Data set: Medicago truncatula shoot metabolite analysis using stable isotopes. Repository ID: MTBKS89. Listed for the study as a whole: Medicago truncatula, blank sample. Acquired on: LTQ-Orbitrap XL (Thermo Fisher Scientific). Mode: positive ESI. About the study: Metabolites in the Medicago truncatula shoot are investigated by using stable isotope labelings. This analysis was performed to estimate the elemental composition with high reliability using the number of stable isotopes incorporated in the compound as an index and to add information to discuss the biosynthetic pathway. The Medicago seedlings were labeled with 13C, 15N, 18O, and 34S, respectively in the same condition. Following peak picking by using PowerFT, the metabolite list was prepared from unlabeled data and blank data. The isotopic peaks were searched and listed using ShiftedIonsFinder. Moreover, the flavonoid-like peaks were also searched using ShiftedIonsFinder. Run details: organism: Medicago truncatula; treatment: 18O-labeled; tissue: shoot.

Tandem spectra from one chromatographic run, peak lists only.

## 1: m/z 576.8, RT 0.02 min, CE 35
strong (>30%): 307.4

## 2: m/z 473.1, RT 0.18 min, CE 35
strong (>30%): 370.4

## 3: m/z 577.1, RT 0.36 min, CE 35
strong (>30%): 414.5

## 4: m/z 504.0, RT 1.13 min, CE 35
strong (>30%): 285.6

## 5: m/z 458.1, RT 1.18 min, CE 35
strong (>30%): 209.2

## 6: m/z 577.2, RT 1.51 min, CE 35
strong (>30%): 535.8

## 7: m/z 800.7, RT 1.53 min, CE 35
strong (>30%): 762.0

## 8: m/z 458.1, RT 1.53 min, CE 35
strong (>30%): 373.8

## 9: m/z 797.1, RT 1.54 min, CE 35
strong (>30%): 323.9

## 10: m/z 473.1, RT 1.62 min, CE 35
strong (>30%): 175.5 177.8

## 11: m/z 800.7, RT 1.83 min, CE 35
strong (>30%): 354.5

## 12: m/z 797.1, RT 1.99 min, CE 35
strong (>30%): 353.1

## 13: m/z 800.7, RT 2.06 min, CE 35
strong (>30%): 719.2

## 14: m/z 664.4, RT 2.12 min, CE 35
strong (>30%): 600.4

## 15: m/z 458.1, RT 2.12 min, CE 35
strong (>30%): 131.2

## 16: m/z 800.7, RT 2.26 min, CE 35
strong (>30%): 359.4

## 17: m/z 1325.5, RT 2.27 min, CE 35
strong (>30%): 669.2

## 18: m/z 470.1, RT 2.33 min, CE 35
strong (>30%): 210.5

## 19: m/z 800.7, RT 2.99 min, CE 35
strong (>30%): 301.3

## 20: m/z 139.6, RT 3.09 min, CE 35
strong (>30%): 92.3

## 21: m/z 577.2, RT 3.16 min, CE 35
strong (>30%): 319.2

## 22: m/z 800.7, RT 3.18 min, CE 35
strong (>30%): 482.3

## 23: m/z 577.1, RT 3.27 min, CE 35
strong (>30%): 247.4

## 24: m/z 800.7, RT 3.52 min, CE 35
strong (>30%): 691.1

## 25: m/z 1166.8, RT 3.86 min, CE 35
strong (>30%): 1025.5

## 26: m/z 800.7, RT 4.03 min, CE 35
strong (>30%): 779.7

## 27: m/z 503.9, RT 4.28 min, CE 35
strong (>30%): 234.8

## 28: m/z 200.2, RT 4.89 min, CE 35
strong (>30%): 73.5

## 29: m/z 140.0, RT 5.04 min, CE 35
strong (>30%): 97.9 98.9
medium (5-30%): 95.0 95.9 96.9 114.0 118.1 119.2 120.2 121.1 122.0 123.0 126.0 127.2
weak (<5%): 94.1 100.0 100.9 111.1 112.0 113.0 117.1 128.3 129.3 140.1

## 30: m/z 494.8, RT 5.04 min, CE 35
strong (>30%): 453.9
medium (5-30%): 239.7 263.7 324.4 366.4 407.2 416.5 432.2 448.2 449.1 451.0 453.2 471.1 471.8 473.5 476.4 477.3 483.1 484.4 485.8
weak (<5%): 210.2 295.2 321.4 364.9 375.4 403.7 419.1 424.4 430.0 435.4 436.2 458.9 459.7 462.4 468.9 472.7

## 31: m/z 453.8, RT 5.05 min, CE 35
strong (>30%): 278.1 293.1 363.9 396.3 407.5 408.3 409.1 412.1 413.0 435.0 435.6 437.8
medium (5-30%): 131.4 187.1 188.9 193.2 204.8 209.1 229.1 276.3 301.4 302.7 315.3 317.4 319.2 323.2 339.1 359.3 381.2 389.2 393.4 394.6 424.9 436.4 445.3 451.2

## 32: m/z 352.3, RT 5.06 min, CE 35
strong (>30%): 312.3 329.5 330.2
medium (5-30%): 261.4 311.6 335.1
weak (<5%): 127.2 128.1 243.4 307.3 308.1 310.8

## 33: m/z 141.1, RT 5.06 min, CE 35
strong (>30%): 123.1
medium (5-30%): 95.0 97.0 98.1 99.0 100.0 113.0 120.4 124.1 125.9 129.2
weak (<5%): 82.9 85.0 109.0 112.3 141.1

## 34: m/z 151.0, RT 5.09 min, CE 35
strong (>30%): 109.9
medium (5-30%): 127.9
weak (<5%): 133.0

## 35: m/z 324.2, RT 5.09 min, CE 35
strong (>30%): 131.1 260.9
medium (5-30%): 260.2 283.1 306.1

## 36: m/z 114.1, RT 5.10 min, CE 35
strong (>30%): 71.9
medium (5-30%): 60.0 96.9
weak (<5%): 85.1

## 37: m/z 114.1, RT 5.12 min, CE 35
strong (>30%): 72.0
medium (5-30%): 60.0 97.0
weak (<5%): 84.9

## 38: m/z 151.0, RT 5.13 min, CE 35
strong (>30%): 110.0
medium (5-30%): 127.9 133.0
weak (<5%): 109.2

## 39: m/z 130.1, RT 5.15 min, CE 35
strong (>30%): 84.0

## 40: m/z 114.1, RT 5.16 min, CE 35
strong (>30%): 71.9
medium (5-30%): 60.0 97.1
weak (<5%): 79.9 85.1 96.5
